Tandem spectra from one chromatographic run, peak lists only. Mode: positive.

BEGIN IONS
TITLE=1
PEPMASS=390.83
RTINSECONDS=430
112.52 6
148.89 100
166.65 51
260.16 16
260.80 2
278.63 60
END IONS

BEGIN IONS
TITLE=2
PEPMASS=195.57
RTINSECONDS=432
98.78 9
132.72 9
148.16 7
162.75 72
163.58 100
166.82 6
176.84 16
178.24 13
180.69 29
181.45 47
END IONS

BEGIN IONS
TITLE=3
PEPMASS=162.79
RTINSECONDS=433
94.75 24
100.64 27
104.88 22
106.63 88
118.70 77
130.59 74
131.73 20
144.77 40
148.47 78
162.77 100
END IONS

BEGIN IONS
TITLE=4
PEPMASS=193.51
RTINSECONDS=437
131.54 3
150.73 4
160.39 4
161.57 58
163.65 3
174.71 3
175.82 3
178.05 12
178.77 3
179.54 100
END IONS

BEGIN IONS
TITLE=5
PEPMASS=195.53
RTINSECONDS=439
106.85 13
150.80 8
153.61 9
162.66 100
163.56 60
168.90 20
176.77 17
177.68 9
180.40 55
181.46 22
END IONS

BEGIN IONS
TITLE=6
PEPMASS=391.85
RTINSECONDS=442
112.62 3
148.88 100
149.65 3
166.68 42
258.90 3
260.32 24
278.61 91
279.73 2
END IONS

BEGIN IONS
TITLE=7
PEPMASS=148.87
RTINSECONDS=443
72.73 19
87.83 14
114.07 11
115.78 22
116.56 83
120.72 30
130.73 61
134.32 86
137.92 11
148.71 100
END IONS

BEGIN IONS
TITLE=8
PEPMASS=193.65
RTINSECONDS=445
132.95 5
151.87 5
161.59 75
162.80 14
174.48 16
176.08 8
177.63 7
178.83 24
179.57 100
193.95 15
END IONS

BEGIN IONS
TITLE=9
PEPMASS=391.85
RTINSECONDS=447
112.55 4
148.88 100
149.61 3
166.64 49
258.85 2
259.56 3
260.36 25
278.64 87
END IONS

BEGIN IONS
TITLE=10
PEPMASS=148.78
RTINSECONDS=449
59.74 5
72.63 15
106.78 5
116.58 100
120.80 6
129.79 6
130.75 11
131.46 3
134.49 29
148.83 27
END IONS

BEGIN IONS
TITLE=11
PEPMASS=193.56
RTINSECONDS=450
86.76 6
148.41 8
161.50 100
163.54 7
175.06 15
178.29 5
179.48 95
180.48 4
191.44 6
193.59 29
END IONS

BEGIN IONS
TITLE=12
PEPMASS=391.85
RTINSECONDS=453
112.57 6
148.91 100
150.04 3
166.60 69
260.31 35
277.93 7
278.64 100
279.78 3
END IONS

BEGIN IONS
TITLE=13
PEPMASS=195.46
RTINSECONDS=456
106.84 11
132.55 16
148.66 22
156.37 14
162.73 100
163.70 53
166.60 18
176.90 13
180.32 46
181.32 21
END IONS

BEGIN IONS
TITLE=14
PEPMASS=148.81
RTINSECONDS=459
72.42 11
87.51 18
101.69 10
104.69 15
115.80 22
116.53 100
120.81 18
130.46 19
134.56 12
148.80 74
END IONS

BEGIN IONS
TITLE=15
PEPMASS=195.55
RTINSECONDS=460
149.09 20
162.75 63
163.60 90
166.55 25
176.29 13
178.84 23
180.00 21
181.42 100
183.38 13
195.88 10
END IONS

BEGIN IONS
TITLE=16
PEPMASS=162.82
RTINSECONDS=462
100.63 25
104.91 23
106.76 68
118.66 94
130.64 43
131.66 23
144.24 23
145.02 38
148.32 62
162.83 100
END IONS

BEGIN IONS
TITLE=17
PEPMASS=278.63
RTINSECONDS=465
148.75 100
166.61 27
201.61 12
204.54 79
210.96 18
232.77 13
236.70 16
242.09 14
249.49 18
263.53 21
END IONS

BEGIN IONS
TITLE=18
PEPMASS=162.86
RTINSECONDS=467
88.63 18
100.10 18
106.70 41
117.02 19
118.65 25
130.17 15
131.52 12
144.76 56
148.19 34
162.82 100
END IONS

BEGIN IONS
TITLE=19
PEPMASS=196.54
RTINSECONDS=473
150.75 3
152.68 3
163.55 100
164.71 4
178.46 13
180.33 5
181.24 55
182.57 6
196.52 11
END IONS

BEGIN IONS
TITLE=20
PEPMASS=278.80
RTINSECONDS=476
148.87 47
166.24 14
200.67 11
204.49 100
214.52 17
233.96 6
238.24 15
259.57 6
260.94 17
278.91 9
END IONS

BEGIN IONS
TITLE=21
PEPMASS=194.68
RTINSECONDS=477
152.59 4
160.84 3
161.62 70
162.69 16
166.68 7
175.63 10
176.65 7
178.80 7
179.52 100
180.49 5
END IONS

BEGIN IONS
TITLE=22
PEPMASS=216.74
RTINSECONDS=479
127.67 22
154.92 9
160.33 25
172.04 11
178.99 11
183.86 13
188.19 10
198.68 100
215.02 10
216.85 22
END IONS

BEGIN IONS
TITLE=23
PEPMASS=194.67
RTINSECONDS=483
161.57 91
162.64 23
166.73 13
175.77 3
176.77 5
179.48 100
180.95 4
182.62 12
184.86 13
194.77 21
END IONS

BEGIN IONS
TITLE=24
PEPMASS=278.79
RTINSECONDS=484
148.82 45
159.13 3
166.63 37
204.64 100
222.68 10
246.55 7
251.07 19
260.49 21
264.68 27
266.36 4
END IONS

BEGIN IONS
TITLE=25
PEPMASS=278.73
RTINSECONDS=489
148.95 100
166.78 33
185.57 28
201.24 9
204.15 91
204.76 18
216.77 6
263.83 9
277.07 28
278.44 19
END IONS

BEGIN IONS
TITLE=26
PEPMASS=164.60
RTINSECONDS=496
117.41 24
119.69 31
131.63 90
132.76 72
133.60 100
135.68 19
136.82 28
149.68 39
150.51 37
164.38 17
END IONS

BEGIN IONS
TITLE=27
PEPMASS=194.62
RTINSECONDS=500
69.66 3
88.55 5
132.63 8
150.66 6
161.60 60
162.70 8
165.59 4
166.78 13
179.51 100
191.66 3
END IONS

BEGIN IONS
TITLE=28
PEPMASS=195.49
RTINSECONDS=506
85.71 5
133.06 5
159.52 10
162.54 100
163.68 40
166.92 3
169.22 6
176.94 19
180.57 15
181.48 29
END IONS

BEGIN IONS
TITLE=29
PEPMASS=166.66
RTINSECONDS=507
104.83 46
119.97 25
124.75 14
132.75 14
134.59 95
138.95 17
147.85 16
148.79 100
152.52 59
166.92 46
END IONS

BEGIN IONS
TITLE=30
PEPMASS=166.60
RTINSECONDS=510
104.75 27
105.97 23
120.47 19
121.15 17
134.57 75
138.29 24
148.87 100
151.77 7
152.53 43
166.84 16
END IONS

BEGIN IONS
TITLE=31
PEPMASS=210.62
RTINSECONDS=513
94.91 7
140.53 8
148.86 100
163.90 14
166.52 28
167.13 15
177.77 14
178.80 10
182.87 20
192.75 63
END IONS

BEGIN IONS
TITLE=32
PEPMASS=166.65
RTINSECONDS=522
104.76 62
119.63 50
120.72 55
122.43 18
133.49 26
134.50 20
138.99 11
148.64 100
152.55 41
167.01 50
END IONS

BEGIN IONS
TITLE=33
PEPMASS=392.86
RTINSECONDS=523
148.90 100
149.86 66
150.91 11
166.74 42
167.69 13
260.28 14
261.25 20
278.64 22
279.66 63
280.52 7
END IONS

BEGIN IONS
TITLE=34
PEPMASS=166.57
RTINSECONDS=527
94.93 29
104.24 40
105.86 49
120.47 40
134.43 80
137.93 40
138.82 70
148.66 84
151.39 55
152.49 100
END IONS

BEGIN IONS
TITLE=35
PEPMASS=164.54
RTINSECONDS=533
104.60 24
107.69 11
117.62 19
131.57 100
132.75 84
133.62 88
138.68 12
146.42 15
149.59 75
150.55 19
END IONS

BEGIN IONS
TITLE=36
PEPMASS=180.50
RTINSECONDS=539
104.80 16
116.57 6
122.80 19
148.41 15
152.63 14
162.68 100
165.62 7
166.69 8
178.75 14
180.80 16
END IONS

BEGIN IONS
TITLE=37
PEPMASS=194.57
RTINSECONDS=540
88.65 4
118.85 5
159.06 5
161.62 81
162.66 29
166.13 6
175.37 4
176.66 31
179.47 100
180.35 7
END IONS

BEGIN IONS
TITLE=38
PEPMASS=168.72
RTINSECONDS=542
106.08 15
106.96 7
108.70 15
122.80 21
132.81 11
136.61 18
149.66 8
150.68 100
154.24 6
168.90 6
END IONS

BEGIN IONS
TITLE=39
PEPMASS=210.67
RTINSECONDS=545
82.94 26
106.79 15
148.88 100
152.77 23
166.98 63
178.61 27
182.51 80
192.77 97
196.41 22
210.62 24
END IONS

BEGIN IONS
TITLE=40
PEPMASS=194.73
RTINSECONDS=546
56.68 4
120.68 6
148.63 6
161.58 96
162.66 23
166.85 8
176.72 6
179.50 100
180.36 4
194.83 8
END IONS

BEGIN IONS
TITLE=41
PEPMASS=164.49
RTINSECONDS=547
104.79 17
117.60 33
120.54 25
131.58 100
132.66 87
133.60 83
146.86 14
148.18 38
149.47 64
150.46 87
END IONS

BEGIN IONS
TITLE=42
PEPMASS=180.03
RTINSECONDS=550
117.86 17
134.60 33
135.55 38
146.87 12
149.34 35
152.74 29
161.52 20
162.72 100
163.68 22
165.28 10
END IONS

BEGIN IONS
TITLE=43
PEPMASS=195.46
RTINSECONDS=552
132.74 14
161.95 18
162.60 100
163.65 43
166.68 6
172.31 10
176.11 12
177.01 56
180.15 47
181.39 41
END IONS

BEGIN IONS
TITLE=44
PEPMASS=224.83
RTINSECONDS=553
84.84 35
104.82 33
177.93 52
179.66 31
180.78 91
195.51 22
196.77 100
205.67 27
206.84 21
225.05 35
END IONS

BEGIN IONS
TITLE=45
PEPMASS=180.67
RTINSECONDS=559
84.52 21
98.42 17
104.75 17
118.93 16
122.78 61
148.69 54
150.55 17
152.69 48
162.73 100
180.78 96
END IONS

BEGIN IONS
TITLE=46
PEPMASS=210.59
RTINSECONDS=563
148.73 100
163.91 36
164.98 32
173.76 20
174.71 25
177.52 47
182.90 41
184.69 59
192.88 87
210.71 76
END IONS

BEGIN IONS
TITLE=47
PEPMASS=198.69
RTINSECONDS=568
85.83 43
104.69 37
155.90 20
162.78 36
165.86 27
166.62 34
179.51 47
180.79 100
184.37 39
198.64 20
END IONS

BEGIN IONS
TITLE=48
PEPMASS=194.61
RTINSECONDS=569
122.70 5
132.56 5
150.14 8
161.57 56
162.53 17
163.77 6
166.77 12
176.58 17
179.58 100
180.54 18
END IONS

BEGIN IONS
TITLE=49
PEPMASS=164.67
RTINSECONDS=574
104.67 15
119.73 8
120.58 18
132.73 68
133.61 29
138.60 11
146.54 18
149.48 80
150.39 100
164.80 10
END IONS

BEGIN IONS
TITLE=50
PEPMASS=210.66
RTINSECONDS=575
126.44 8
134.87 13
148.81 100
149.77 16
166.91 44
174.27 6
177.47 13
182.79 8
192.77 27
196.32 10
END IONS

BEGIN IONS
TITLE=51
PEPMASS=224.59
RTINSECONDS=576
80.85 44
82.95 29
162.82 16
163.61 13
177.57 73
178.62 24
180.79 100
195.54 18
206.85 27
224.95 49
END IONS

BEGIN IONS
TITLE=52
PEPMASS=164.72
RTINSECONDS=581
104.77 24
119.52 50
120.71 33
131.65 37
132.75 100
149.52 26
150.55 86
156.76 16
162.62 17
164.81 52
END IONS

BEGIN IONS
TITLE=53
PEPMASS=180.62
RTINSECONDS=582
104.55 59
118.84 13
120.86 5
122.82 100
134.58 6
136.61 10
148.44 49
152.78 9
162.69 73
180.58 14
END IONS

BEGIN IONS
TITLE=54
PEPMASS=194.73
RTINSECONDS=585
93.62 3
132.64 6
150.82 6
161.58 93
162.64 24
166.55 11
175.59 8
179.39 100
180.43 25
194.78 13
END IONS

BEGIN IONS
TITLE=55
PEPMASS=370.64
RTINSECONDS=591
128.63 8
146.50 9
240.16 2
258.99 4
284.65 12
324.41 4
342.23 10
354.73 100
END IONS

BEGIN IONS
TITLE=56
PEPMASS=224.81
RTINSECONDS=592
161.43 31
163.83 22
167.02 13
178.73 100
180.79 97
196.60 23
198.09 16
206.90 50
208.90 13
224.61 14
END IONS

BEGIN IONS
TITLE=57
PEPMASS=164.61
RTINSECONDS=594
115.55 24
117.63 29
120.41 55
131.53 100
132.51 89
133.56 96
146.54 79
149.47 78
150.50 82
164.70 36
END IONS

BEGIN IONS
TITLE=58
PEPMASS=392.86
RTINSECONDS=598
148.87 92
149.97 46
166.60 52
167.66 24
168.63 8
260.04 9
260.65 12
261.44 26
278.63 39
279.64 100
END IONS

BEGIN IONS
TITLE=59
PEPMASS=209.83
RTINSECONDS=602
120.55 14
152.84 24
164.35 14
177.65 100
180.56 23
190.66 14
191.70 12
192.57 57
194.80 15
195.61 55
END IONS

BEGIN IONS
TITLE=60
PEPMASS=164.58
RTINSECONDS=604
80.84 13
117.65 17
120.48 13
131.68 52
132.66 81
133.51 100
134.51 21
136.78 9
149.52 66
150.64 10
END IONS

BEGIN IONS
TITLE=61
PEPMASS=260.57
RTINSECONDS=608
125.87 11
135.95 64
172.47 22
204.41 21
224.59 23
227.67 9
232.78 80
243.05 22
251.07 13
260.61 100
END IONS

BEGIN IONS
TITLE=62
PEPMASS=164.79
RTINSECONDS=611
104.88 13
119.99 28
120.67 14
122.80 18
132.57 100
133.63 29
145.99 23
149.55 47
150.41 77
164.96 19
END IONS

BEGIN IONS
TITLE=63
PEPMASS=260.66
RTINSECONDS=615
135.75 38
146.84 15
154.79 13
196.63 8
215.65 14
219.04 14
232.73 46
241.86 15
242.67 12
260.98 100
END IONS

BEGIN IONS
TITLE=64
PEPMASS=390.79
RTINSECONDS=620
148.87 100
166.63 59
259.42 3
260.39 18
278.61 76
END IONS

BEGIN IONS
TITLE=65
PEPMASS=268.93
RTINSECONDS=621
152.68 26
238.77 48
239.52 45
243.57 55
250.90 100
251.73 5
257.16 41
268.72 100
END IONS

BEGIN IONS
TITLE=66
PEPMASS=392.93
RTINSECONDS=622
148.85 100
149.94 53
166.67 54
167.69 17
259.35 6
260.17 8
261.36 24
278.83 38
279.73 82
280.64 15
END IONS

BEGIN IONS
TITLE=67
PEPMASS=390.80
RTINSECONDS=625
112.50 3
148.91 100
166.62 51
259.82 5
260.49 13
277.98 6
278.68 69
END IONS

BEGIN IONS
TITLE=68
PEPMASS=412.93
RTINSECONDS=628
224.07 2
286.92 5
296.61 1
300.85 12
301.78 2
353.67 8
366.91 3
395.14 1
412.97 100
END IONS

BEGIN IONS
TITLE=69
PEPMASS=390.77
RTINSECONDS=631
148.91 100
149.60 2
165.95 3
166.68 47
258.97 3
260.34 16
278.62 56
END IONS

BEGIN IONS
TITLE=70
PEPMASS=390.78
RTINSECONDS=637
112.38 3
148.87 100
166.62 59
259.87 5
260.47 15
278.64 66
END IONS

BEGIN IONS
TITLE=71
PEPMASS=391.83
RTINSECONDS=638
112.67 6
148.89 100
149.87 2
166.67 48
258.84 2
259.83 12
260.47 24
277.80 6
278.65 90
END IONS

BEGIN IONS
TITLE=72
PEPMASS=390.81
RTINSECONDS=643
112.69 3
148.89 100
166.62 49
259.78 4
260.47 13
277.96 6
278.68 58
END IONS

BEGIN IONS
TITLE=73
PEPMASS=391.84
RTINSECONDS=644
112.62 4
148.89 100
149.80 3
166.68 53
259.22 3
260.45 31
278.61 94
END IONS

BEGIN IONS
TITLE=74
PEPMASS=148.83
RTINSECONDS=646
58.65 5
72.69 5
92.65 6
114.70 5
116.45 100
120.67 12
130.09 8
134.36 25
138.56 16
148.70 72
END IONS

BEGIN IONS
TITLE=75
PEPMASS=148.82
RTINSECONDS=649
72.40 8
106.84 5
114.35 5
116.58 100
119.31 7
120.76 6
129.48 12
130.71 8
134.48 48
148.79 70
END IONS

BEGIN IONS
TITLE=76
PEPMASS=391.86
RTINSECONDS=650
112.48 3
148.85 100
166.68 45
259.45 4
260.42 24
278.63 92
END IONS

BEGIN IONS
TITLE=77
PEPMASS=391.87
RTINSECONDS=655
112.70 3
148.89 100
166.65 54
259.66 9
260.46 29
277.76 4
278.62 99
END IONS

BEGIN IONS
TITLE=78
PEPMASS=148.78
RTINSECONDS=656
58.69 8
61.93 6
72.57 9
106.76 17
115.86 16
116.66 63
129.88 15
134.36 70
137.94 7
148.84 100
END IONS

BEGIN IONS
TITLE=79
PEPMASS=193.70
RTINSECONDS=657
120.72 11
131.92 12
156.83 7
158.20 12
161.51 100
164.90 13
174.71 13
178.43 29
179.49 92
193.87 32
END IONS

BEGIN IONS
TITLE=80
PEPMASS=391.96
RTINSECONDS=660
112.62 3
148.26 3
148.88 100
149.76 5
166.66 38
258.85 2
259.70 5
260.39 26
277.92 2
278.63 81
END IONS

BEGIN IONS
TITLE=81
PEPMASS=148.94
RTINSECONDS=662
72.47 11
112.45 22
116.56 100
120.79 31
130.07 12
133.67 32
134.50 61
138.43 20
148.78 68
END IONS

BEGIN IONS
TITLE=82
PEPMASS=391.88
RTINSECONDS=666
112.41 6
148.86 97
166.65 55
259.26 4
260.32 40
261.54 3
278.62 100
279.79 3
END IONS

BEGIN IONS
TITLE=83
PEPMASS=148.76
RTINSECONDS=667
72.92 6
87.74 13
92.64 8
116.55 100
120.54 9
129.51 7
130.52 28
134.28 57
138.41 8
148.77 47
END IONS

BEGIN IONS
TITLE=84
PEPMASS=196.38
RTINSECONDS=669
160.66 2
163.61 100
168.82 13
177.71 4
178.70 4
179.88 3
181.32 55
196.75 13
END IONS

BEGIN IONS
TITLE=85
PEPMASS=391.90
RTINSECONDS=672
111.56 2
112.51 4
148.85 97
166.70 43
258.77 4
260.26 38
278.64 100
279.61 6
END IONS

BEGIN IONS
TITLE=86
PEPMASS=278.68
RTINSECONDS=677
127.79 9
137.05 9
148.89 73
166.66 55
200.84 22
204.45 100
232.64 9
242.76 7
250.57 26
260.56 6
END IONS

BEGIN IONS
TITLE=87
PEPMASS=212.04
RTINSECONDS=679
127.75 22
147.95 22
149.70 46
152.75 16
154.70 9
192.56 12
193.64 37
194.64 100
197.45 8
202.64 8
END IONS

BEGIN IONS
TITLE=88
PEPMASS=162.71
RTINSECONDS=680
88.03 14
104.81 16
106.77 35
116.79 15
118.02 19
129.37 12
131.90 12
138.52 15
145.67 13
162.82 100
END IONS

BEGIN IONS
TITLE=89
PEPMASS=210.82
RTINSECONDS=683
108.79 11
110.52 34
136.63 33
148.75 100
166.44 71
175.49 16
177.56 14
182.44 21
192.68 27
193.41 26
END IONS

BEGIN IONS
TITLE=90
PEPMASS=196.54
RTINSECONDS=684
71.80 2
84.80 4
159.17 5
163.59 100
164.37 10
177.61 5
178.62 18
179.83 10
181.32 57
196.70 11
END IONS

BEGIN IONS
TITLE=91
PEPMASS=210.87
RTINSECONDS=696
100.80 6
128.85 2
148.82 100
152.53 8
166.76 12
177.40 3
192.84 18
193.80 5
196.71 9
210.81 14
END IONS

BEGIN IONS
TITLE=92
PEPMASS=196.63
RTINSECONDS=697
112.57 14
163.61 86
164.63 42
168.72 16
178.63 32
180.58 12
181.37 100
185.58 12
194.52 9
196.90 29
END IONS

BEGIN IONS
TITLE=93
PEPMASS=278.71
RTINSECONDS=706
148.76 23
159.78 6
201.52 7
204.52 100
228.56 5
232.52 9
236.12 19
260.80 25
264.06 3
278.54 9
END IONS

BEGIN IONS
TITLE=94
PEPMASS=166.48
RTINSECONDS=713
104.80 18
106.46 23
119.84 74
122.86 17
130.99 26
134.67 31
148.59 100
150.85 17
152.54 28
166.85 27
END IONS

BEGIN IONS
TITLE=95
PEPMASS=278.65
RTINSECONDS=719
148.81 34
166.63 9
204.49 100
217.51 10
222.47 15
247.02 9
250.41 42
260.45 25
263.76 32
264.40 39
END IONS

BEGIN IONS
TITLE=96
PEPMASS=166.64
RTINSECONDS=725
104.68 50
108.95 12
119.81 75
122.68 17
134.01 15
134.72 45
148.88 100
151.66 16
152.55 29
166.78 30
END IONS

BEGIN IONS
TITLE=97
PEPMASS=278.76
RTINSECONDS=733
85.80 5
148.81 44
166.62 16
203.65 4
204.52 100
256.44 3
264.40 6
277.15 24
278.98 7
END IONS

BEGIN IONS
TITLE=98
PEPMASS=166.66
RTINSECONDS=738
104.65 48
119.92 93
120.87 27
133.83 54
134.75 37
138.79 65
148.73 100
152.19 56
152.88 39
166.86 35
END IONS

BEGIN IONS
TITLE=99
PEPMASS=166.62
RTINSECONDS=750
80.40 13
104.59 12
119.93 69
133.50 37
134.67 54
148.80 100
151.54 21
152.50 69
162.73 9
166.91 43
END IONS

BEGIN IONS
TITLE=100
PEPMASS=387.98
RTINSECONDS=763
215.75 10
261.12 3
324.46 5
338.23 6
338.91 10
352.59 7
358.92 20
370.01 6
370.92 100
382.53 12
END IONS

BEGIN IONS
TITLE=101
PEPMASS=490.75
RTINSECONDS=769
246.75 14
262.55 26
266.56 75
280.32 14
304.01 18
377.81 37
378.60 100
395.52 12
410.26 37
472.74 38
END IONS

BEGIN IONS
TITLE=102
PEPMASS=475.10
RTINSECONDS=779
334.36 77
351.12 30
352.17 100
354.59 15
362.61 38
366.58 14
379.05 21
380.12 74
393.97 21
474.77 43
END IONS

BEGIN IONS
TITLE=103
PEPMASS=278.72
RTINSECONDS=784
148.88 43
166.65 39
204.47 100
260.12 16
260.93 30
261.79 20
264.32 19
266.76 11
267.93 16
278.59 10
END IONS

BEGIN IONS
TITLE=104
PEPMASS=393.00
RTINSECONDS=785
148.91 100
149.84 60
150.86 13
166.65 49
167.63 25
260.56 31
261.53 22
278.75 68
279.70 87
325.21 10
END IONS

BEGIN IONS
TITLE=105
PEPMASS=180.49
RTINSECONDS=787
104.62 10
118.53 10
120.76 7
122.58 10
141.85 4
152.47 3
153.49 11
162.74 100
180.73 27
END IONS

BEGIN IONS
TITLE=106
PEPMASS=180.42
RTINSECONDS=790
104.79 10
106.82 39
122.60 15
136.99 10
148.80 6
152.69 31
157.70 5
162.74 100
165.46 5
END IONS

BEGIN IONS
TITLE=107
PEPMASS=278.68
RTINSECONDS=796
133.46 14
148.82 100
166.51 20
174.54 13
204.56 66
220.70 12
246.42 30
249.70 21
250.56 19
278.94 15
END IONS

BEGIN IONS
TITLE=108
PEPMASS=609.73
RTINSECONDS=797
266.74 27
282.70 22
296.69 20
354.68 100
418.33 16
447.94 17
576.64 12
592.10 51
601.04 12
601.86 29
END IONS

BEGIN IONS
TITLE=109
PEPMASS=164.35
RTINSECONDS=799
100.35 14
108.46 21
120.53 21
123.01 12
131.51 26
132.65 100
146.78 12
147.89 14
149.54 70
150.49 24
END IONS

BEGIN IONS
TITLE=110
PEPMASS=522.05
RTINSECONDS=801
221.64 23
333.37 25
371.94 26
390.49 30
395.65 27
409.49 100
452.35 26
467.35 27
513.45 36
522.11 84
END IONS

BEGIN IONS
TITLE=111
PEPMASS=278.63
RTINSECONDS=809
148.85 22
161.79 8
166.71 24
203.22 10
204.48 100
222.96 19
232.56 5
250.48 22
263.22 5
268.25 4
END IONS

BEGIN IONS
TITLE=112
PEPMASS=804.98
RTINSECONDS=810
412.98 100
413.99 94
529.84 5
618.91 7
630.63 10
709.27 15
729.23 5
759.74 4
772.45 22
776.32 8
END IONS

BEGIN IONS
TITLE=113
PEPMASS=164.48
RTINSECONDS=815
89.49 33
94.65 24
117.42 30
122.64 25
131.56 100
132.66 78
135.28 30
146.41 69
150.41 62
164.74 88
END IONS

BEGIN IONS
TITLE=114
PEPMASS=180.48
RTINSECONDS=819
105.05 19
119.90 14
122.66 32
137.87 6
148.60 29
152.68 20
162.53 100
163.14 3
166.51 10
END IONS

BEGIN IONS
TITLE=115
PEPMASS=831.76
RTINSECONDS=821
266.78 18
268.97 26
280.93 12
282.40 18
284.53 54
298.32 38
354.76 100
370.82 12
386.67 18
428.65 31
END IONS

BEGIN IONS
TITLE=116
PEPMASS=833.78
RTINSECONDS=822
266.83 17
284.70 50
298.39 36
299.62 23
354.79 100
355.75 62
356.73 27
358.36 17
428.82 28
429.78 17
END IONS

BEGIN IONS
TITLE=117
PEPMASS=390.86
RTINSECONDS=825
111.88 2
112.56 7
148.88 100
163.02 4
166.00 4
166.67 48
259.57 3
260.40 21
278.63 82
END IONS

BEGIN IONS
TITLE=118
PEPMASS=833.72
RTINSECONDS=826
284.65 45
298.45 59
299.46 33
325.04 17
354.75 100
355.86 74
357.07 33
358.50 19
428.76 26
503.64 23
END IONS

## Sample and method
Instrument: LCQ Advantage
Sample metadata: treatment: untreated; run type: medium control
Dataset: Biofilm inhibitor taurolithocholic acid alters colony morphology, specialized metabolism, and virulence of Pseudomonas aeruginosa
